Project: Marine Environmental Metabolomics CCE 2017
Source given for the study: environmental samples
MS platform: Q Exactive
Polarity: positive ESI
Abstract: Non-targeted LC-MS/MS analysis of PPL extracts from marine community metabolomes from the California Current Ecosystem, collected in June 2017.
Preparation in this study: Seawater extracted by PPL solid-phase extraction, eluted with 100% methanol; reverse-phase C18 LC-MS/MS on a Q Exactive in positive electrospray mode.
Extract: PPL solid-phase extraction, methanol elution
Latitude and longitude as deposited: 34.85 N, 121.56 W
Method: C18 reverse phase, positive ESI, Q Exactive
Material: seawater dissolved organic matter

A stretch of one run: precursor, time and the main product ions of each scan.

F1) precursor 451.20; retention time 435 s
83.0493 / 18% | 95.0856 / 18%
107.0854 / 19% | 119.0857 / 22%
173.0968 / 19% | 177.0903 / 19%
183.1172 / 18% | 185.0966 / 19%
199.1116 / 22% | 201.0909 / 18%
213.0916 / 20% | 215.1073 / 19%
239.1067 / 25% | 253.1224 / 24%
267.1376 / 23% | 281.1515 / 19%
285.1479 / 18% | 295.1309 / 22%
299.1273 / 25% | 313.1426 / 32%
327.1592 / 18% | 341.1394 / 31%
355.1545 / 27% | 373.1641 / 35%
401.1592 / 19% | 419.1758 / 36%
447.3453 / 26% | 451.2016 / 100%

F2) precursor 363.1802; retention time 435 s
95.0492 / 24% | 107.0856 / 26%
157.1011 / 28% | 171.1169 / 25%
197.0969 / 28% | 197.1321 / 30%
201.0917 / 27% | 215.1068 / 34%
225.1279 / 30% | 229.1222 / 28%
239.1425 / 22% | 243.1015 / 24%
243.1383 / 34% | 257.1177 / 24%
257.1530 / 37% | 267.1380 / 24%
271.1325 / 23% | 285.1131 / 27%
285.1483 / 38% | 299.1639 / 40%
303.1221 / 36% | 303.1588 / 31%
317.1744 / 44% | 327.1581 / 31%
331.1553 / 28% | 345.1329 / 23%
345.1699 / 69% | 363.1805 / 100%

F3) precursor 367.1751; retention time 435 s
119.0855 / 40% | 157.1016 / 48%
159.0804 / 40% | 173.0963 / 43%
187.1125 / 51% | 201.0915 / 47%
201.1277 / 48% | 203.1067 / 40%
215.1069 / 54% | 229.0869 / 63%
229.1224 / 96% | 233.1173 / 40%
243.1377 / 66% | 247.0967 / 40%
247.1323 / 58% | 257.1179 / 60%
261.1114 / 53% | 261.1476 / 42%
271.1328 / 56% | 275.1270 / 55%
289.1072 / 47% | 289.1432 / 96%
303.1587 / 51% | 307.1534 / 57%
331.1538 / 44% | 335.1477 / 41%
349.1658 / 51% | 367.1745 / 100%

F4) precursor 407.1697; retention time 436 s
107.0857 / 9% | 119.0857 / 8%
157.1012 / 10% | 185.0961 / 8%
199.1113 / 9% | 223.1126 / 11%
227.1071 / 8% | 229.1223 / 8%
241.1222 / 10% | 255.1009 / 10%
255.1396 / 12% | 283.1320 / 11%
297.1112 / 12% | 301.1428 / 12%
311.1631 / 9% | 315.1216 / 12%
315.1591 / 9% | 329.1384 / 17%
329.1747 / 12% | 343.1537 / 9%
343.1916 / 8% | 347.1487 / 14%
357.1714 / 8% | 361.1649 / 9%
375.1440 / 16% | 389.1534 / 13%
389.2043 / 11% | 407.1684 / 100%

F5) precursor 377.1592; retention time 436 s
81.0701 / 11% | 137.0598 / 10%
147.0805 / 9% | 185.1324 / 9%
197.0960 / 9% | 213.0911 / 10%
215.1066 / 11% | 229.1226 / 11%
239.1073 / 15% | 239.1434 / 10%
243.1373 / 10% | 253.1222 / 12%
257.1170 / 14% | 257.1535 / 11%
267.1378 / 10% | 271.1327 / 18%
281.1164 / 10% | 285.1125 / 11%
285.1478 / 10% | 299.1274 / 17%
299.1637 / 14% | 317.1386 / 16%
317.1754 / 10% | 331.1533 / 12%
345.1325 / 16% | 359.1484 / 20%
359.1852 / 15% | 377.1579 / 100%

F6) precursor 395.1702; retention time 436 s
161.0964 / 15% | 171.1169 / 17%
173.0959 / 20% | 183.1169 / 19%
199.1119 / 19% | 201.0916 / 17%
211.1125 / 19% | 215.1074 / 25%
229.1219 / 29% | 243.1014 / 27%
243.1382 / 17% | 257.1173 / 32%
271.1330 / 18% | 275.1285 / 17%
285.1118 / 28% | 285.1480 / 16%
289.1430 / 25% | 299.1272 / 24%
299.1634 / 18% | 303.1226 / 29%
317.1385 / 44% | 317.1744 / 15%
331.1535 / 18% | 335.1493 / 24%
345.1344 / 28% | 363.1431 / 31%
377.1586 / 17% | 395.1688 / 100%

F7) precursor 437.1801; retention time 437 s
95.0491 / 48% | 107.0855 / 56%
119.0856 / 54% | 171.1172 / 48%
201.0912 / 49% | 211.1116 / 48%
215.1069 / 69% | 239.1066 / 62%
253.0859 / 49% | 253.1223 / 82%
267.1369 / 52% | 271.1321 / 53%
281.1169 / 50% | 281.1533 / 49%
299.1271 / 99% | 299.1641 / 48%
313.1426 / 61% | 317.1379 / 60%
327.1219 / 64% | 341.1375 / 58%
345.1337 / 75% | 359.1484 / 100%
359.1856 / 50% | 377.1605 / 64%
387.1438 / 49% | 401.1582 / 56%
405.1565 / 90% | 419.2056 / 59%

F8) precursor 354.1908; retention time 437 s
80.0497 / 18% | 88.0394 / 42%
95.0855 / 31% | 102.0551 / 9%
119.0857 / 9% | 133.1012 / 6%
140.0706 / 14% | 145.1013 / 8%
155.1068 / 10% | 157.1012 / 8%
161.0961 / 11% | 166.0865 / 12%
173.0961 / 8% | 175.1118 / 15%
177.0915 / 6% | 201.0911 / 7%
202.1226 / 23% | 203.1065 / 13%
205.1219 / 9% | 207.1379 / 9%
217.1230 / 8% | 230.1170 / 10%
234.1488 / 18% | 262.1437 / 23%
294.1693 / 84% | 322.1657 / 11%
337.1656 / 7% | 354.1920 / 100%

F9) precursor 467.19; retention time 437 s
93.0700 / 39% | 109.0646 / 35%
121.1014 / 37% | 159.0802 / 36%
173.0945 / 46% | 177.0912 / 38%
189.0914 / 65% | 241.0854 / 36%
241.1220 / 72% | 243.1016 / 37%
253.1218 / 62% | 255.1008 / 77%
265.1218 / 37% | 269.1165 / 78%
311.1268 / 80% | 315.1234 / 36%
325.1420 / 58% | 329.1376 / 66%
343.1524 / 63% | 347.1494 / 63%
357.1340 / 100% | 361.1644 / 53%
371.1494 / 73% | 375.1427 / 66%
389.1592 / 97% | 407.1706 / 63%
435.1635 / 74% | 447.3460 / 64%

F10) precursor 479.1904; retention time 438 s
95.0492 / 57% | 121.0649 / 33%
133.1013 / 39% | 163.0748 / 52%
165.0910 / 35% | 173.0958 / 36%
179.0703 / 60% | 183.1170 / 34%
187.1122 / 32% | 215.1069 / 36%
217.0864 / 33% | 239.1071 / 35%
253.1220 / 35% | 285.1100 / 33%
295.1340 / 33% | 297.1490 / 32%
323.1274 / 62% | 323.1649 / 64%
327.1232 / 33% | 341.1392 / 34%
355.1547 / 34% | 369.1318 / 35%
369.1709 / 57% | 373.1656 / 36%
387.1422 / 38% | 401.1567 / 40%
429.1523 / 74% | 447.1647 / 100%

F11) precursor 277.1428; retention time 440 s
95.0491 / 10% | 111.0438 / 4%
139.0391 / 64% | 157.1011 / 3%
171.1167 / 4% | 175.0755 / 51%
189.0919 / 3% | 189.1275 / 20%
217.0863 / 4% | 217.1230 / 5%
231.1382 / 18% | 233.1543 / 3%
259.1323 / 4% | 277.1431 / 100%

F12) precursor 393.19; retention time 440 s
81.0701 / 70% | 95.0857 / 41%
107.0858 / 34% | 119.0858 / 36%
171.1175 / 43% | 185.1332 / 42%
199.1121 / 35% | 201.0909 / 35%
227.1077 / 37% | 241.1233 / 54%
255.1021 / 50% | 255.1374 / 49%
269.1173 / 34% | 269.1541 / 47%
273.1474 / 38% | 287.1646 / 37%
297.1478 / 52% | 301.1433 / 39%
315.1213 / 46% | 315.1586 / 77%
329.1759 / 34% | 333.1333 / 51%
343.1178 / 34% | 343.1551 / 43%
361.1241 / 47% | 361.1682 / 43%
375.1819 / 56% | 393.1924 / 100%

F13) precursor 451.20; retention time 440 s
107.0855 / 64% | 119.0856 / 68%
123.0803 / 50% | 145.1011 / 58%
161.0969 / 48% | 196.1331 / 76%
197.1355 / 74% | 199.1120 / 53%
211.1126 / 51% | 215.1065 / 54%
227.1069 / 49% | 229.1227 / 54%
241.1220 / 48% | 253.1228 / 63%
267.1372 / 51% | 285.1119 / 54%
285.1478 / 63% | 295.1325 / 58%
299.1277 / 69% | 313.1426 / 67%
327.1582 / 49% | 341.1385 / 100%
355.1540 / 69% | 359.1496 / 69%
373.1659 / 63% | 387.1805 / 49%
401.1605 / 70% | 419.1305 / 67%

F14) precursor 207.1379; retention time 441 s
79.0544 / 10% | 81.0700 / 9%
91.0543 / 16% | 93.0699 / 23%
105.0700 / 31% | 107.0855 / 22%
117.0698 / 6% | 119.0856 / 32%
121.1012 / 4% | 129.0701 / 7%
133.1013 / 19% | 143.0856 / 10%
145.1012 / 23% | 147.0805 / 13%
147.1169 / 100% | 161.0963 / 11%
161.1327 / 17% | 171.1169 / 20%
179.1070 / 5% | 189.0914 / 4%
189.1274 / 32% | 207.1381 / 40%

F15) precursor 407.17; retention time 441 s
119.0856 / 10% | 157.1012 / 9%
217.1229 / 8% | 227.1079 / 12%
229.1230 / 8% | 237.1268 / 8%
241.1221 / 11% | 245.1164 / 8%
251.1063 / 10% | 255.1008 / 10%
255.1373 / 10% | 269.1168 / 13%
283.1327 / 10% | 287.1280 / 10%
297.1116 / 14% | 301.1425 / 10%
311.1631 / 9% | 315.1214 / 10%
315.1595 / 8% | 329.1375 / 14%
329.1752 / 9% | 347.1486 / 13%
357.1331 / 11% | 371.1857 / 9%
375.1441 / 14% | 389.1522 / 12%
389.2032 / 11% | 407.1685 / 100%

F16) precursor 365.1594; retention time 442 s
107.0857 / 18% | 145.1011 / 16%
157.1013 / 24% | 171.1170 / 20%
175.1118 / 15% | 185.0965 / 19%
199.1121 / 22% | 213.0925 / 18%
217.1224 / 20% | 227.1071 / 26%
241.1209 / 21% | 245.1167 / 27%
259.1329 / 27% | 269.1527 / 15%
273.1119 / 23% | 273.1476 / 15%
287.1273 / 31% | 287.1639 / 21%
301.1788 / 16% | 305.1380 / 24%
315.1222 / 19% | 315.1588 / 15%
319.1537 / 18% | 329.1751 / 18%
333.1351 / 27% | 347.1481 / 20%
347.1860 / 26% | 365.1577 / 100%

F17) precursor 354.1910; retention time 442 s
80.0497 / 19% | 88.0394 / 38%
95.0855 / 32% | 102.0551 / 7%
119.0857 / 10% | 133.1014 / 7%
140.0707 / 12% | 145.1014 / 8%
155.1066 / 15% | 157.1012 / 9%
161.0960 / 11% | 166.0864 / 12%
173.0953 / 8% | 175.1116 / 14%
202.1224 / 23% | 203.1065 / 15%
205.1230 / 12% | 206.1180 / 6%
207.1381 / 7% | 217.1232 / 6%
230.1176 / 10% | 234.1491 / 16%
262.1435 / 25% | 294.1693 / 82%
319.1544 / 6% | 322.1663 / 12%
337.1630 / 9% | 354.1929 / 100%

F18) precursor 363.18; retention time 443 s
107.0854 / 30% | 157.1013 / 32%
171.1178 / 34% | 173.0960 / 30%
187.1118 / 30% | 197.1322 / 33%
201.1277 / 30% | 211.1120 / 30%
215.1068 / 35% | 225.1280 / 31%
229.1223 / 38% | 239.1425 / 33%
243.1382 / 31% | 257.1170 / 47%
267.1378 / 35% | 271.1325 / 37%
285.1118 / 38% | 285.1483 / 54%
299.1633 / 40% | 303.1230 / 35%
303.1591 / 31% | 313.1433 / 33%
317.1747 / 35% | 331.1165 / 29%
331.1555 / 35% | 345.1330 / 31%
345.1701 / 61% | 363.1808 / 100%

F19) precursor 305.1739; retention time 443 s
107.0854 / 8% | 109.0649 / 8%
143.0860 / 10% | 145.1017 / 10%
151.0755 / 10% | 157.1016 / 11%
159.1171 / 10% | 171.1169 / 12%
173.0962 / 100% | 175.1113 / 10%
185.0962 / 13% | 185.1327 / 9%
187.1111 / 10% | 191.1062 / 8%
199.1116 / 9% | 201.1273 / 19%
203.1063 / 12% | 217.1222 / 9%
227.1077 / 11% | 227.1430 / 15%
229.1218 / 11% | 231.1018 / 8%
245.1159 / 14% | 245.1536 / 35%
259.1682 / 12% | 287.1279 / 10%
287.1637 / 31% | 305.1742 / 56%

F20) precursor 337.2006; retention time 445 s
97.0285 / 34% | 129.0546 / 7%
151.0754 / 36% | 161.0962 / 6%
171.1166 / 5% | 175.1115 / 8%
179.0706 / 6% | 189.1275 / 14%
191.1432 / 4% | 207.1382 / 18%
217.1222 / 9% | 231.1014 / 4%
235.1329 / 100% | 249.1116 / 4%
259.1327 / 5% | 305.1744 / 9%
319.1529 / 4% | 319.1898 / 5%
337.2007 / 89%

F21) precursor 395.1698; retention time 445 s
159.0804 / 10% | 171.1167 / 11%
185.1323 / 11% | 197.0963 / 11%
201.0912 / 15% | 211.1114 / 11%
213.1273 / 10% | 215.1075 / 14%
229.0858 / 11% | 229.1215 / 20%
239.1070 / 14% | 243.1017 / 12%
243.1387 / 12% | 257.1169 / 21%
257.1534 / 10% | 271.1328 / 14%
275.1269 / 10% | 285.1117 / 18%
285.1471 / 12% | 289.1427 / 15%
299.1274 / 15% | 303.1224 / 16%
317.1381 / 22% | 317.1748 / 11%
345.1322 / 11% | 363.1428 / 17%
377.1539 / 12% | 395.1678 / 100%

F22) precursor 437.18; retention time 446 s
95.0493 / 10% | 109.0649 / 11%
119.0854 / 9% | 161.0968 / 9%
213.0912 / 9% | 215.1069 / 10%
239.1067 / 14% | 243.1008 / 10%
257.1172 / 13% | 267.1017 / 11%
271.1322 / 9% | 281.1174 / 10%
281.1522 / 9% | 299.1278 / 19%
299.1635 / 10% | 313.1425 / 12%
317.1396 / 9% | 327.1219 / 13%
331.1187 / 9% | 331.1548 / 9%
341.1758 / 11% | 345.1337 / 11%
359.1485 / 15% | 373.1353 / 14%
377.1596 / 10% | 387.1422 / 10%
405.1555 / 20% | 437.1848 / 100%

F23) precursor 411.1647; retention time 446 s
135.0802 / 16% | 145.1012 / 18%
157.1013 / 18% | 159.0805 / 16%
161.0963 / 18% | 171.1165 / 17%
203.1066 / 16% | 213.0914 / 23%
215.1063 / 19% | 231.1018 / 23%
241.1217 / 16% | 255.1381 / 19%
259.0959 / 20% | 259.1332 / 16%
269.0805 / 16% | 273.1119 / 28%
283.1325 / 19% | 287.1279 / 24%
291.1229 / 20% | 301.1058 / 23%
301.1423 / 18% | 315.1584 / 29%
319.1176 / 21% | 333.1343 / 25%
333.1651 / 22% | 361.1674 / 22%
379.1335 / 26% | 411.1632 / 100%

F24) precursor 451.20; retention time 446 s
93.0698 / 20% | 107.0856 / 18%
119.0858 / 19% | 123.0804 / 19%
133.1010 / 18% | 173.0965 / 19%
175.1442 / 27% | 187.1116 / 21%
227.1068 / 19% | 243.1015 / 20%
253.1227 / 20% | 267.1379 / 23%
271.1333 / 18% | 281.1161 / 21%
295.1323 / 22% | 299.1273 / 21%
313.0803 / 21% | 313.1389 / 36%
323.1268 / 22% | 341.1382 / 27%
345.1342 / 22% | 355.1537 / 22%
359.1493 / 32% | 373.1644 / 30%
419.1304 / 23% | 419.1752 / 25%
433.1877 / 23% | 451.2013 / 100%

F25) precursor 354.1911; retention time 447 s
80.0497 / 22% | 88.0394 / 40%
95.0855 / 36% | 102.0551 / 5%
119.0855 / 10% | 133.1014 / 7%
140.0704 / 12% | 145.1012 / 6%
155.1064 / 9% | 157.1014 / 10%
161.0966 / 10% | 166.0859 / 12%
173.0964 / 8% | 175.1118 / 16%
191.1066 / 5% | 202.1227 / 25%
203.1069 / 17% | 205.1222 / 10%
207.1376 / 9% | 217.1229 / 6%
230.1171 / 13% | 234.1491 / 16%
262.1432 / 21% | 294.1696 / 78%
319.1547 / 8% | 322.1659 / 11%
337.1647 / 12% | 354.1924 / 100%

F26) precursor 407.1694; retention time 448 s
107.0856 / 8% | 183.1171 / 9%
185.0967 / 9% | 211.1123 / 9%
213.0907 / 9% | 215.1071 / 9%
227.1075 / 10% | 229.1229 / 9%
241.1225 / 9% | 255.1382 / 9%
269.1183 / 11% | 269.1534 / 10%
283.1329 / 13% | 283.1688 / 10%
287.1275 / 9% | 297.1114 / 11%
297.1478 / 8% | 301.1439 / 9%
311.1277 / 10% | 311.1647 / 9%
315.1229 / 13% | 329.1382 / 18%
329.1749 / 10% | 343.1541 / 12%
347.1492 / 13% | 375.1429 / 13%
389.1982 / 10% | 407.1684 / 100%

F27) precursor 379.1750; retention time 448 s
151.0756 / 21% | 171.1164 / 31%
173.0960 / 22% | 185.0962 / 30%
187.1119 / 21% | 199.1116 / 31%
213.0910 / 22% | 213.1273 / 24%
227.1061 / 35% | 241.1217 / 40%
245.1174 / 23% | 255.1370 / 31%
269.1178 / 21% | 273.1125 / 23%
273.1479 / 34% | 283.1329 / 29%
287.1268 / 34% | 287.1628 / 23%
301.1056 / 24% | 301.1429 / 52%
305.1389 / 22% | 315.1594 / 27%
319.1537 / 37% | 329.1387 / 39%
333.1701 / 33% | 347.1497 / 31%
361.1650 / 39% | 379.1746 / 100%

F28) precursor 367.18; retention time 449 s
119.0856 / 50% | 159.0805 / 49%
159.1167 / 56% | 161.0959 / 54%
173.0960 / 54% | 187.1125 / 71%
201.0918 / 61% | 201.1276 / 49%
211.1118 / 49% | 215.0705 / 55%
215.1064 / 61% | 229.0863 / 50%
229.1226 / 73% | 233.1166 / 54%
243.1019 / 53% | 243.1375 / 65%
247.1331 / 57% | 257.1189 / 55%
261.1474 / 59% | 271.1331 / 63%
275.1277 / 77% | 289.1429 / 100%
303.1584 / 51% | 307.1537 / 84%
317.1378 / 96% | 321.1698 / 54%
335.1495 / 92% | 349.1644 / 61%

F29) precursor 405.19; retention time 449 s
105.0700 / 20% | 107.0857 / 18%
109.0649 / 21% | 123.0804 / 17%
157.1012 / 19% | 169.1015 / 23%
173.0965 / 18% | 175.0757 / 17%
239.1434 / 18% | 253.1230 / 24%
267.1382 / 18% | 271.1321 / 17%
281.1529 / 24% | 285.1485 / 23%
295.1317 / 17% | 299.1280 / 17%
299.1642 / 23% | 309.1486 / 17%
313.1065 / 18% | 313.1429 / 22%
327.1584 / 27% | 355.1548 / 18%
359.1482 / 18% | 369.1697 / 17%
373.1283 / 19% | 373.1674 / 22%
387.1801 / 26% | 405.1909 / 100%

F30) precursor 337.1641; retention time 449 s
119.0852 / 27% | 131.0854 / 29%
145.1015 / 30% | 151.0757 / 32%
157.1011 / 32% | 159.1171 / 29%
161.0961 / 27% | 171.1173 / 33%
185.1318 / 36% | 189.1267 / 31%
199.1118 / 32% | 203.1063 / 29%
213.1288 / 29% | 217.0867 / 31%
217.1216 / 41% | 231.1014 / 29%
231.1370 / 43% | 235.1329 / 48%
241.1226 / 27% | 245.1170 / 43%
245.1535 / 34% | 259.1329 / 68%
273.1488 / 35% | 277.1428 / 31%
305.1381 / 46% | 319.1554 / 49%
319.2278 / 43% | 337.1638 / 100%
